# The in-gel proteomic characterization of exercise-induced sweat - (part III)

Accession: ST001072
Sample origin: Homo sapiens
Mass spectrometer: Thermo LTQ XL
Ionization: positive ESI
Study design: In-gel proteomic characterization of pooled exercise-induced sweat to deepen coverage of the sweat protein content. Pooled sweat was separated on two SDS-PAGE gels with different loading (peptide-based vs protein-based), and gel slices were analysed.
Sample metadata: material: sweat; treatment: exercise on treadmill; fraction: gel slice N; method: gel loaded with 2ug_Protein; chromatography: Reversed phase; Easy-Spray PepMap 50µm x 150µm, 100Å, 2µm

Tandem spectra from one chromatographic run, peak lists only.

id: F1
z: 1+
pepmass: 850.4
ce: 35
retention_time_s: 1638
ions:
  719.3: 100
  701.3: 74
  832.4: 44
  702.3: 44
  590.2: 31
  833.4: 30
  684.4: 20
  622.3: 19
  815.4: 17
  814.4: 11
  503.1: 9
  683.4: 8
  573.4: 5
  389.2: 5
  572.4: 5
  610.4: 5
  604.3: 4
  491.3: 4

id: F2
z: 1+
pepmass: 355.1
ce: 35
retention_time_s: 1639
ions:
  267.0: 100
  284.9: 16
  337.1: 8
  339.1: 4
  336.3: 2

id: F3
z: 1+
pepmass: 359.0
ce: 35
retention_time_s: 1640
ions:
  341.2: 100
  340.5: 42
  270.1: 21
  269.1: 15
  327.0: 11
  315.0: 7
  271.2: 7
  358.9: 7
  187.1: 7
  288.0: 6
  268.1: 6
  323.1: 5
  342.2: 5
  228.9: 5
  331.2: 5
  245.1: 4
  343.0: 3
  316.3: 3

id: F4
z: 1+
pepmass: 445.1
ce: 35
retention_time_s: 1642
ions:
  388.4: 100
  387.4: 58
  429.1: 53
  427.2: 50
  436.1: 36
  426.4: 20
  379.3: 19
  428.2: 16
  341.0: 12
  437.0: 10
  389.3: 9
  399.2: 8
  330.7: 8
  409.3: 7
  370.3: 6
  352.9: 5
  331.3: 5
  401.1: 5

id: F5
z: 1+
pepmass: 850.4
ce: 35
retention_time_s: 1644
ions:
  719.3: 100
  701.3: 71
  702.3: 45
  832.4: 45
  833.4: 35
  590.4: 28
  622.3: 19
  815.4: 18
  684.3: 16
  814.3: 12
  683.4: 11
  503.2: 8
  610.2: 7
  572.3: 7
  573.2: 5
  700.7: 5
  491.2: 5
  389.3: 4

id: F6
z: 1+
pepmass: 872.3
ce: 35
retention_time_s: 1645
ions:
  757.5: 100
  759.4: 58
  855.4: 27
  644.3: 20
  781.5: 13
  741.4: 13
  854.5: 11
  666.5: 5
  713.4: 5
  626.4: 4
  742.4: 4
  853.7: 3
  484.3: 3
  612.3: 3
  837.5: 3
  630.3: 3
  584.3: 2
  668.5: 2

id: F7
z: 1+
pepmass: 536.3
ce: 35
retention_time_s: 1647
ions:
  260.1: 100
  390.0: 55
  277.1: 49
  518.2: 15
  345.2: 11
  243.3: 8
  249.2: 7
  519.1: 6
  517.5: 5
  421.8: 4
  501.1: 4
  423.2: 4
  490.0: 4
  526.3: 4
  276.5: 3
  499.9: 3
  515.8: 2
  492.2: 2

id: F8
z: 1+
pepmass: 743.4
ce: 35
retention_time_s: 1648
ions:
  725.5: 100
  699.6: 57
  255.1: 25
  724.8: 22
  726.5: 22
  272.3: 17
  320.2: 15
  337.2: 15
  436.4: 13
  713.5: 12
  454.5: 9
  681.5: 9
  472.4: 7
  707.2: 7
  571.6: 7
  368.3: 7
  664.7: 5
  701.4: 5

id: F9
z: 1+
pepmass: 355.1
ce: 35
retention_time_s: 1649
ions:
  267.1: 100
  284.9: 16
  337.1: 6
  339.2: 5
  336.4: 4
  269.1: 2

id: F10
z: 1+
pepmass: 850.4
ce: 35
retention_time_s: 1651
ions:
  719.3: 100
  701.3: 75
  702.3: 48
  832.5: 39
  833.4: 33
  590.3: 32
  622.3: 18
  815.4: 16
  684.3: 16
  814.3: 11
  683.4: 11
  503.2: 8
  572.3: 7
  610.2: 7
  573.2: 5
  605.3: 5
  389.2: 5
  604.3: 5

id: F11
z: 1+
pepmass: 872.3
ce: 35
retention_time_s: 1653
ions:
  757.5: 100
  759.4: 55
  855.5: 27
  644.4: 22
  854.7: 15
  741.4: 13
  781.5: 11
  713.4: 5
  853.8: 5
  626.4: 4
  666.5: 4
  742.4: 4
  740.8: 4
  525.3: 4
  837.4: 3
  612.4: 3
  763.4: 3
  739.4: 2

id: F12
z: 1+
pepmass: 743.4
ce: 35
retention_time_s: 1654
ions:
  725.6: 100
  699.5: 49
  255.2: 20
  724.8: 20
  320.2: 16
  272.1: 15
  713.6: 12
  726.6: 11
  707.5: 10
  337.1: 10
  454.1: 10
  436.3: 9
  368.4: 7
  712.5: 6
  708.5: 6
  629.0: 5
  571.5: 5
  664.5: 4

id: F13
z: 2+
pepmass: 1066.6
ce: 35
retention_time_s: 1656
ions:
  965.2: 100
  965.8: 65
  956.5: 38
  957.3: 25
  1049.5: 22
  1006.6: 14
  1007.4: 12
  892.3: 10
  1048.4: 9
  997.8: 9
  953.6: 7
  1030.6: 7
  947.4: 6
  948.4: 6
  1040.3: 6
  1018.4: 5
  888.6: 5
  1019.3: 5

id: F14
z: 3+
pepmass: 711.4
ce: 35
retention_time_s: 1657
ions:
  965.4: 100
  953.3: 34
  693.2: 34
  956.5: 28
  643.9: 16
  597.4: 16
  694.0: 15
  666.2: 13
  1014.7: 13
  692.4: 13
  671.4: 12
  957.2: 12
  700.1: 10
  851.7: 10
  889.1: 10
  596.7: 10
  886.5: 9
  674.0: 8

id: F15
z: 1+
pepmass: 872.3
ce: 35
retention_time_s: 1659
ions:
  757.4: 100
  759.3: 51
  855.5: 24
  854.7: 19
  644.4: 16
  781.4: 12
  741.5: 11
  853.9: 9
  666.5: 6
  742.5: 5
  740.8: 4
  713.4: 4
  626.3: 4
  612.2: 3
  584.4: 3
  836.7: 3
  668.4: 2
  837.6: 2

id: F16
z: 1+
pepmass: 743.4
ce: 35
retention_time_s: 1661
ions:
  725.5: 100
  699.5: 47
  724.6: 18
  320.2: 18
  255.1: 16
  726.4: 16
  436.2: 14
  713.5: 12
  272.2: 10
  337.2: 9
  454.3: 9
  707.1: 8
  681.6: 8
  472.4: 7
  708.6: 6
  664.6: 6
  571.5: 6
  707.8: 6

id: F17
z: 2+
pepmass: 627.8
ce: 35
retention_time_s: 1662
ions:
  575.3: 100
  609.2: 58
  610.2: 55
  618.8: 46
  514.3: 46
  518.1: 46
  576.0: 42
  503.9: 38
  579.4: 30
  921.7: 26
  1034.7: 23
  608.4: 23
  461.7: 21
  890.5: 20
  564.1: 20
  513.0: 19
  775.3: 17
  580.8: 17

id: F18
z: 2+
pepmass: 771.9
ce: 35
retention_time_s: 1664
ions:
  1026.8: 100
  897.7: 83
  753.8: 79
  754.7: 77
  1027.7: 51
  750.5: 47
  751.2: 42
  690.3: 31
  736.0: 28
  898.6: 28
  499.2: 27
  755.7: 24
  628.3: 23
  530.5: 23
  742.0: 21
  692.2: 19
  752.3: 18
  1009.7: 15

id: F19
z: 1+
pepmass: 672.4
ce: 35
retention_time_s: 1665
ions:
  654.2: 100
  628.5: 66
  574.2: 33
  255.1: 22
  365.0: 16
  663.1: 15
  558.1: 13
  663.9: 12
  655.5: 12
  636.0: 12
  272.2: 11
  651.9: 10
  530.5: 9
  598.5: 9
  640.1: 8
  626.0: 8
  652.8: 8
  637.4: 7

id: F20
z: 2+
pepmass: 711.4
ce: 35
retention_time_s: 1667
ions:
  836.5: 100
  676.5: 81
  1066.6: 46
  965.5: 37
  1195.7: 30
  451.3: 18
  728.4: 16
  568.4: 15
  598.4: 15
  586.4: 14
  702.3: 14
  693.3: 13
  1247.6: 13
  746.3: 13
  288.4: 10
  1134.6: 8
  580.4: 8
  1229.6: 7

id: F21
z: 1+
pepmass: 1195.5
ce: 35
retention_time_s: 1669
ions:
  1177.7: 100
  836.5: 27
  1066.7: 16
  1178.7: 8
  1151.7: 5
  1159.7: 4
  676.5: 4
  659.4: 3
  890.6: 3
  1133.6: 2
  1160.6: 2

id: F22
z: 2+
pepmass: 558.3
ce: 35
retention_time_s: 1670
ions:
  541.4: 100
  540.2: 57
  513.4: 50
  430.3: 49
  782.6: 32
  539.4: 23
  384.2: 23
  549.6: 23
  391.7: 20
  412.4: 20
  427.5: 15
  521.8: 12
  512.1: 10
  548.4: 10
  334.2: 8
  514.4: 8
  853.6: 8
  270.2: 8

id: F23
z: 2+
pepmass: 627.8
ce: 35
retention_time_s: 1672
ions:
  575.6: 100
  610.2: 68
  609.1: 45
  514.6: 42
  618.9: 31
  518.0: 30
  579.5: 29
  921.6: 23
  461.6: 20
  512.9: 18
  564.0: 18
  608.2: 17
  607.0: 15
  618.0: 14
  591.1: 13
  580.9: 12
  513.9: 12
  890.6: 12

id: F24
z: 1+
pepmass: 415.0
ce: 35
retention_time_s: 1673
ions:
  327.0: 100
  396.3: 16
  397.1: 14
  344.7: 12
  399.2: 4
  379.1: 2
  355.1: 2
  371.1: 2

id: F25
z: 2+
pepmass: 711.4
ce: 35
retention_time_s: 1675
ions:
  836.5: 100
  676.5: 86
  965.5: 57
  1066.6: 43
  1195.7: 31
  693.5: 27
  728.5: 18
  746.5: 17
  568.3: 16
  586.3: 16
  597.2: 15
  598.4: 14
  702.6: 14
  1247.6: 13
  692.5: 13
  451.4: 13
  589.5: 10
  596.3: 9

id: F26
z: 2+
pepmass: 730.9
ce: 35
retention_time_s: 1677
ions:
  713.1: 100
  684.5: 52
  712.3: 49
  675.4: 45
  839.6: 41
  693.6: 41
  642.9: 39
  1069.7: 34
  708.6: 32
  710.1: 28
  700.3: 26
  633.8: 24
  940.7: 20
  714.2: 18
  1183.7: 14
  685.2: 14
  634.8: 14
  683.9: 12

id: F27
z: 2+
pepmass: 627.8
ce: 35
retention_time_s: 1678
ions:
  575.3: 100
  610.2: 64
  609.3: 57
  576.0: 37
  514.2: 35
  608.6: 34
  517.7: 30
  503.9: 28
  618.8: 26
  921.6: 26
  566.4: 23
  607.1: 22
  579.6: 17
  561.5: 15
  1034.7: 14
  890.4: 13
  584.3: 13
  513.1: 13

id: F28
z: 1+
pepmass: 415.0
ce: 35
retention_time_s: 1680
ions:
  327.0: 100
  397.2: 12
  396.3: 12
  344.5: 9
  345.1: 5
  399.2: 4
  405.3: 4
  369.1: 2

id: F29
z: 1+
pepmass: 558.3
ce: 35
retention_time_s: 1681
ions:
  541.3: 100
  540.4: 63
  430.2: 51
  513.4: 48
  539.5: 34
  384.2: 29
  549.4: 26
  427.4: 25
  392.0: 24
  412.3: 24
  514.3: 18
  521.8: 16
  548.4: 15
  538.0: 13
  512.0: 12
  263.0: 10
  444.0: 9
  479.3: 8

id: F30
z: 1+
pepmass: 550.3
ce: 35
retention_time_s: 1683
ions:
  338.2: 100
  532.2: 38
  417.2: 18
  205.1: 18
  274.3: 15
  531.5: 15
  315.0: 12
  360.1: 10
  389.2: 9
  533.1: 9
  504.1: 8
  436.1: 8
  530.2: 8
  540.2: 8
  541.0: 7
  213.2: 7
  514.1: 5
  462.1: 4

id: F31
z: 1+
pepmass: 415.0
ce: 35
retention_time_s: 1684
ions:
  327.1: 100
  397.1: 17
  344.8: 13
  396.3: 12
  399.1: 5
  379.1: 3
  398.1: 2
  395.4: 2
  370.1: 2
  373.2: 2

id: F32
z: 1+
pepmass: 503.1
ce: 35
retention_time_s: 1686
ions:
  281.1: 100
  485.2: 36
  415.2: 33
  484.3: 25
  341.1: 10
  456.9: 9
  298.3: 8
  494.1: 8
  486.1: 7
  221.0: 6
  482.9: 6
  443.1: 5
  467.2: 4
  389.3: 4
  265.1: 4
  458.0: 3
  327.1: 3
  493.0: 3

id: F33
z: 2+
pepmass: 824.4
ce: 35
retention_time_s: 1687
ions:
  723.2: 100
  805.5: 40
  806.3: 33
  1445.0: 24
  714.6: 15
  778.0: 14
  807.2: 13
  777.2: 12
  764.9: 11
  580.5: 11
  787.9: 9
  710.2: 9
  677.1: 8
  797.3: 8
  481.4: 8
  1135.8: 8
  704.1: 8
  1014.8: 7

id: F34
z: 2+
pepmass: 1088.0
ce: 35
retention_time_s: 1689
ions:
  1648.1: 100
  1071.5: 65
  722.8: 63
  1444.8: 61
  1070.6: 59
  1056.9: 48
  723.6: 41
  777.1: 40
  824.9: 37
  768.1: 35
  753.5: 34
  1007.7: 32
  997.9: 29
  998.8: 29
  1649.0: 27
  1069.8: 27
  1024.4: 23
  1052.4: 22

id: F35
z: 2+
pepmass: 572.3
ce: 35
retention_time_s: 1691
ions:
  810.6: 100
  405.8: 94
  554.3: 72
  441.3: 58
  713.5: 57
  881.6: 55
  563.3: 52
  457.4: 43
  553.5: 41
  263.2: 32
  334.2: 22
  536.1: 18
  555.2: 15
  562.3: 13
  385.3: 13
  289.3: 12
  528.0: 11
  337.0: 11

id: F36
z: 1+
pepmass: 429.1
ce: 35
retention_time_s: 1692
ions:
  341.0: 100
  358.7: 11
  411.2: 10
  410.3: 9
  319.0: 5
  419.7: 3
  368.1: 2
  357.8: 2

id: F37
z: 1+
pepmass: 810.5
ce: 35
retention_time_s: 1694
ions:
  792.4: 100
  522.4: 69
  664.5: 69
  593.4: 63
  682.7: 41
  682.1: 33
  423.3: 31
  494.3: 29
  791.6: 23
  713.5: 21
  761.2: 19
  636.5: 18
  565.5: 15
  352.3: 15
  793.3: 15
  763.7: 12
  774.0: 12
  778.9: 11

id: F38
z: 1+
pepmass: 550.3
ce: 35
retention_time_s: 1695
ions:
  338.1: 100
  531.8: 48
  532.5: 23
  205.1: 18
  417.1: 15
  504.0: 12
  315.1: 12
  389.3: 12
  360.2: 10
  514.2: 10
  462.1: 10
  540.6: 9
  274.2: 8
  533.2: 8
  530.2: 8
  213.1: 6
  523.4: 5
  490.9: 5

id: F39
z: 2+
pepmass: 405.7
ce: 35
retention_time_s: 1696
ions:
  387.0: 100
  357.4: 77
  388.0: 67
  713.5: 36
  664.5: 19
  389.1: 16
  386.2: 13
  362.0: 12
  361.1: 11
  346.1: 11
  347.0: 11
  360.0: 11
  385.2: 11
  378.2: 10
  714.5: 9
  364.0: 9
  345.1: 9
  363.1: 8

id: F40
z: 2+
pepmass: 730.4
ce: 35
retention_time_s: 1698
ions:
  1161.7: 100
  1046.6: 76
  414.3: 43
  876.5: 42
  712.8: 41
  645.8: 38
  975.7: 35
  1162.7: 24
  711.8: 24
  632.4: 23
  674.2: 23
  584.4: 22
  1047.6: 22
  721.6: 20
  485.3: 17
  828.5: 12
  1256.7: 12
  1313.7: 11

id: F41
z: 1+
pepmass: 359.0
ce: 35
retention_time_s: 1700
ions:
  341.1: 100
  340.4: 20
  270.0: 17
  269.0: 13
  327.0: 9
  271.1: 6
  342.1: 5
  315.1: 5
  268.0: 4
  229.1: 4
  288.0: 4
  279.1: 4
  313.3: 4
  359.0: 3
  339.6: 3
  322.9: 3
  267.1: 3
  286.2: 3

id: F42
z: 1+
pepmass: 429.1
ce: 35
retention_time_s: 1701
ions:
  341.1: 100
  411.1: 11
  358.7: 11
  410.3: 9
  319.0: 6
  419.9: 3
  368.1: 2

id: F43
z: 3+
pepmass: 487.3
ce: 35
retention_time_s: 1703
ions:
  469.1: 100
  519.4: 37
  468.3: 33
  470.2: 32
  450.9: 23
  414.9: 22
  390.3: 20
  457.5: 20
  372.9: 18
  584.4: 17
  471.2: 17
  747.5: 16
  357.4: 16
  278.9: 15
  441.1: 12
  467.1: 11
  674.0: 11
  204.2: 10

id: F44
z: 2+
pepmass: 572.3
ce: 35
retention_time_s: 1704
ions:
  554.1: 100
  810.5: 47
  563.3: 39
  405.8: 38
  457.4: 32
  441.3: 23
  555.4: 22
  881.7: 22
  713.6: 20
  337.1: 20
  526.1: 16
  334.2: 15
  536.2: 15
  263.1: 12
  255.1: 12
  512.0: 11
  562.1: 11
  513.3: 10

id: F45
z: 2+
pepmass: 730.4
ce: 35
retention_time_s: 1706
ions:
  876.6: 100
  1161.6: 81
  645.6: 76
  975.7: 72
  1046.7: 69
  584.4: 53
  632.4: 47
  1256.7: 35
  674.1: 33
  713.4: 32
  414.3: 31
  747.5: 27
  828.6: 27
  1070.7: 27
  390.3: 26
  485.3: 21
  1162.8: 19
  712.6: 18

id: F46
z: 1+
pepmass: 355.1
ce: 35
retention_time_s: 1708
ions:
  267.0: 100
  337.2: 26
  285.0: 14
  314.2: 5
  240.2: 5
  336.4: 5
  320.2: 4
  327.3: 4
  338.2: 4
  326.2: 3
  339.1: 3
  280.2: 3
  298.0: 3
  283.2: 2
  284.3: 2
  309.1: 2
  311.1: 2
  325.3: 2

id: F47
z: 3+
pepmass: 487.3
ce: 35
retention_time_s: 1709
ions:
  519.4: 100
  747.4: 55
  278.8: 51
  390.3: 49
  584.4: 47
  414.7: 43
  674.2: 42
  471.5: 40
  457.4: 28
  632.5: 27
  357.2: 26
  828.5: 22
  713.4: 20
  520.4: 18
  748.5: 18
  876.6: 17
  292.7: 15
  415.4: 14

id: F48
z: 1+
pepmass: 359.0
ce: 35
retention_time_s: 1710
ions:
  229.0: 100
  201.1: 53
  340.0: 50
  245.0: 26
  341.1: 14
  330.1: 13
  344.2: 8
  312.1: 7
  230.1: 7
  349.4: 7
  202.1: 5
  271.1: 5
  270.1: 5
  211.2: 5
  294.0: 4
  279.5: 4
  313.2: 4
  335.2: 3

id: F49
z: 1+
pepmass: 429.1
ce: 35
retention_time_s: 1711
ions:
  410.3: 100
  341.2: 89
  411.3: 34
  340.6: 24
  230.1: 13
  229.0: 13
  201.1: 10
  393.2: 9
  319.0: 9
  202.3: 9
  297.2: 9
  400.2: 8
  244.2: 8
  358.3: 7
  392.2: 7
  419.8: 6
  357.3: 6
  383.1: 5

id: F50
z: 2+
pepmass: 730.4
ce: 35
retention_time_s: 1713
ions:
  876.5: 100
  645.6: 82
  1161.6: 77
  1046.6: 64
  975.6: 62
  584.4: 52
  632.4: 42
  673.9: 33
  828.5: 31
  1256.7: 30
  713.4: 29
  414.3: 28
  747.5: 26
  1070.7: 26
  390.3: 21
  485.3: 20
  877.5: 20
  1162.8: 16

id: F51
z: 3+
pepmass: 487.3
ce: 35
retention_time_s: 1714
ions:
  519.4: 100
  747.5: 66
  414.8: 57
  390.3: 55
  584.4: 52
  278.8: 51
  674.1: 44
  457.5: 42
  471.3: 37
  357.3: 29
  632.4: 28
  828.5: 25
  713.4: 23
  397.3: 22
  876.6: 21
  468.4: 18
  536.1: 17
  748.6: 15

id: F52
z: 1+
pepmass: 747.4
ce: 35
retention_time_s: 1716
ions:
  632.5: 100
  390.3: 67
  729.4: 59
  730.5: 55
  427.2: 54
  526.3: 52
  519.3: 23
  303.2: 21
  445.3: 20
  498.3: 19
  397.1: 17
  711.5: 14
  583.4: 14
  358.1: 13
  412.2: 11
  544.2: 11
  501.4: 10
  243.1: 10

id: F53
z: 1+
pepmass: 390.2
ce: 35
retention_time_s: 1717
ions:
  204.1: 100
  186.1: 42
  129.1: 23
  337.2: 18
  187.2: 10
  147.1: 8
  355.2: 6
  372.2: 6
  169.1: 5
  354.3: 5
  159.1: 5
  303.2: 4
  130.1: 4
  141.0: 3
  360.2: 2

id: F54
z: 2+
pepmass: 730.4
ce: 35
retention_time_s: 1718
ions:
  876.5: 100
  1161.6: 76
  645.5: 70
  975.6: 69
  1046.6: 60
  584.4: 51
  632.4: 43
  674.1: 35
  713.4: 31
  1256.8: 31
  828.5: 30
  1070.6: 27
  747.5: 26
  414.3: 26
  390.3: 24
  485.4: 19
  877.5: 18
  1162.7: 18

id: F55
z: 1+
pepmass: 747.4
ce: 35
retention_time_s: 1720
ions:
  632.4: 100
  390.2: 66
  729.5: 56
  427.2: 53
  730.5: 51
  526.2: 46
  498.2: 23
  519.4: 21
  303.3: 19
  397.1: 18
  445.2: 18
  711.4: 15
  358.0: 15
  501.3: 13
  229.1: 13
  412.3: 13
  583.4: 12
  544.3: 10

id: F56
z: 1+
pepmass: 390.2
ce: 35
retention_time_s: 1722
ions:
  204.2: 100
  186.1: 42
  129.1: 25
  337.2: 19
  187.0: 12
  372.1: 9
  147.1: 7
  355.2: 6
  159.1: 5
  169.1: 5
  354.2: 5
  303.2: 4
  130.1: 4
  141.1: 3
  360.2: 2

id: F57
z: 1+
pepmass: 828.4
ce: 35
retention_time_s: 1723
ions:
  810.5: 100
  792.4: 34
  584.4: 21
  640.3: 20
  658.4: 19
  713.4: 19
  600.3: 14
  782.5: 13
  525.4: 11
  414.4: 11
  711.4: 10
  693.4: 9
  721.3: 8
  622.3: 8
  543.4: 8
  764.5: 8
  765.5: 8
  779.2: 7

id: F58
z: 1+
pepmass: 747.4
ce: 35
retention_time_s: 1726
ions:
  632.4: 100
  390.2: 64
  729.4: 57
  427.1: 52
  526.2: 52
  730.4: 50
  519.3: 22
  303.2: 21
  445.2: 18
  229.0: 15
  498.2: 15
  397.2: 14
  711.5: 14
  583.4: 14
  412.1: 13
  358.2: 11
  501.4: 10
  481.2: 9

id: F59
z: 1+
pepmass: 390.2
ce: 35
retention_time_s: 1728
ions:
  204.2: 100
  186.1: 40
  129.1: 25
  337.2: 18
  187.1: 12
  372.2: 9
  147.0: 7
  355.2: 6
  169.0: 5
  354.2: 5
  159.0: 5
  303.2: 4
  130.0: 4
  141.1: 4

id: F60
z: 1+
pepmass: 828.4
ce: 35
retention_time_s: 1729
ions:
  810.4: 100
  792.4: 33
  584.4: 24
  640.3: 23
  713.5: 18
  658.4: 18
  600.4: 17
  782.4: 14
  525.3: 13
  693.4: 11
  414.3: 11
  711.4: 11
  715.5: 9
  800.4: 8
  699.5: 8
  582.3: 8
  622.3: 8
  765.4: 8

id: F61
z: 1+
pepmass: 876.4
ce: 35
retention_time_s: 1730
ions:
  858.6: 100
  632.4: 45
  390.3: 13
  857.9: 13
  655.3: 8
  413.3: 7
  840.4: 7
  526.1: 6
  469.2: 4
  637.3: 4
  673.3: 4
  747.5: 4
  556.3: 4
  303.4: 3
  541.2: 3
  538.2: 3
  609.4: 2
  524.3: 2

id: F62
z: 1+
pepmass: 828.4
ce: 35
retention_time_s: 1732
ions:
  810.5: 100
  792.5: 35
  584.5: 24
  640.4: 23
  658.4: 23
  713.4: 22
  600.3: 17
  782.5: 14
  525.3: 13
  414.3: 12
  809.9: 11
  693.4: 11
  711.5: 10
  622.4: 10
  779.2: 9
  543.4: 9
  695.5: 9
  800.4: 8

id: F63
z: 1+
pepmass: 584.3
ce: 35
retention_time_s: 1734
ions:
  566.4: 100
  414.3: 62
  396.2: 32
  469.3: 31
  286.0: 18
  556.5: 18
  495.3: 18
  567.4: 14
  471.3: 14
  398.4: 11
  456.2: 10
  299.2: 9
  538.4: 9
  485.3: 9
  281.3: 8
  467.3: 7
  549.4: 7
  244.1: 6

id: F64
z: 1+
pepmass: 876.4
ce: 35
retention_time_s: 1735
ions:
  858.6: 100
  632.4: 42
  857.9: 15
  390.3: 14
  655.4: 9
  526.2: 6
  840.5: 6
  413.3: 6
  747.5: 5
  637.3: 5
  556.4: 4
  538.2: 4
  673.2: 4
  469.2: 3
  303.3: 3
  412.5: 2
  524.3: 2
  712.5: 2

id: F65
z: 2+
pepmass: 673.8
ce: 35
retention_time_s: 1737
ions:
  876.5: 100
  1161.7: 64
  975.6: 44
  1046.6: 43
  632.5: 35
  747.4: 34
  1143.6: 32
  622.0: 28
  957.6: 23
  1162.7: 23
  877.6: 22
  656.3: 21
  664.9: 20
  655.3: 20
  715.4: 19
  471.3: 19
  390.3: 17
  1144.6: 12

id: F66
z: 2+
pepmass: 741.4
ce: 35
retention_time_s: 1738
ions:
  723.7: 100
  677.6: 76
  850.6: 72
  1068.7: 68
  732.7: 66
  1183.7: 59
  1092.6: 57
  898.5: 54
  685.1: 50
  1278.8: 48
  654.4: 46
  997.6: 44
  632.4: 40
  656.7: 37
  668.5: 36
  722.7: 32
  769.5: 31
  414.3: 30

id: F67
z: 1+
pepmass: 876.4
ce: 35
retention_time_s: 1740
ions:
  858.5: 100
  632.4: 39
  390.3: 11
  655.3: 6
  840.6: 6
  526.2: 5
  413.3: 5
  637.3: 4
  556.3: 4
  747.5: 4
  673.4: 4
  469.4: 4
  519.5: 3
  524.1: 2
  614.5: 2
  303.3: 2
  358.3: 2
  412.6: 2

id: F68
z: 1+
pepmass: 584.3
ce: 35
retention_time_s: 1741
ions:
  566.3: 100
  414.2: 59
  469.4: 31
  396.3: 30
  286.1: 20
  556.4: 18
  495.4: 15
  567.5: 15
  471.2: 13
  299.2: 13
  399.2: 10
  398.3: 9
  485.4: 9
  456.3: 8
  281.2: 8
  244.2: 7
  467.3: 7
  549.5: 7

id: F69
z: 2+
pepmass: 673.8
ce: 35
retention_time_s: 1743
ions:
  876.5: 100
  1161.7: 56
  975.6: 48
  1046.8: 36
  622.1: 34
  747.4: 33
  655.2: 31
  632.4: 28
  1143.7: 24
  957.5: 23
  656.2: 22
  471.3: 22
  665.1: 22
  877.5: 19
  715.5: 19
  1162.7: 18
  390.4: 17
  858.5: 13

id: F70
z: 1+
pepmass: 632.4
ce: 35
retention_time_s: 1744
ions:
  390.2: 100
  614.4: 59
  411.3: 27
  303.3: 22
  204.2: 22
  312.2: 18
  596.6: 16
  383.2: 16
  330.1: 14
  243.3: 10
  468.3: 10
  613.5: 10
  597.5: 8
  486.2: 8
  519.3: 7
  355.2: 7
  294.1: 7
  401.3: 7

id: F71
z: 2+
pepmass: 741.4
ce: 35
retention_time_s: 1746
ions:
  723.8: 100
  1068.7: 60
  850.5: 59
  656.6: 55
  685.2: 54
  1183.7: 54
  1092.7: 50
  732.6: 50
  898.6: 46
  722.8: 43
  632.4: 43
  1278.7: 42
  997.6: 37
  677.5: 35
  654.5: 34
  769.4: 25
  640.1: 23
  880.6: 23

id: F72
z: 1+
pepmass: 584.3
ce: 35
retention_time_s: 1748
ions:
  566.4: 100
  414.4: 62
  396.2: 31
  469.5: 25
  286.1: 20
  495.3: 18
  556.4: 18
  567.4: 15
  471.4: 14
  299.2: 11
  398.4: 10
  485.4: 9
  399.2: 8
  549.4: 8
  281.3: 8
  548.3: 7
  565.5: 7
  538.4: 7

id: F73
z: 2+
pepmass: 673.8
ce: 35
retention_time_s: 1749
ions:
  876.5: 100
  1161.6: 79
  975.6: 52
  747.4: 42
  1046.6: 39
  632.5: 30
  1143.7: 29
  655.3: 28
  957.5: 25
  471.3: 24
  877.6: 23
  656.3: 23
  621.9: 23
  715.4: 22
  390.3: 19
  1162.7: 15
  976.6: 15
  600.4: 15

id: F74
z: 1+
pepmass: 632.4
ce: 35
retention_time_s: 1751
ions:
  390.4: 100
  614.4: 63
  411.0: 27
  312.1: 23
  596.4: 22
  613.6: 21
  204.1: 18
  303.3: 17
  243.1: 16
  383.2: 14
  330.2: 12
  355.2: 11
  486.3: 10
  519.3: 9
  468.3: 9
  372.2: 9
  401.2: 9
  597.5: 8
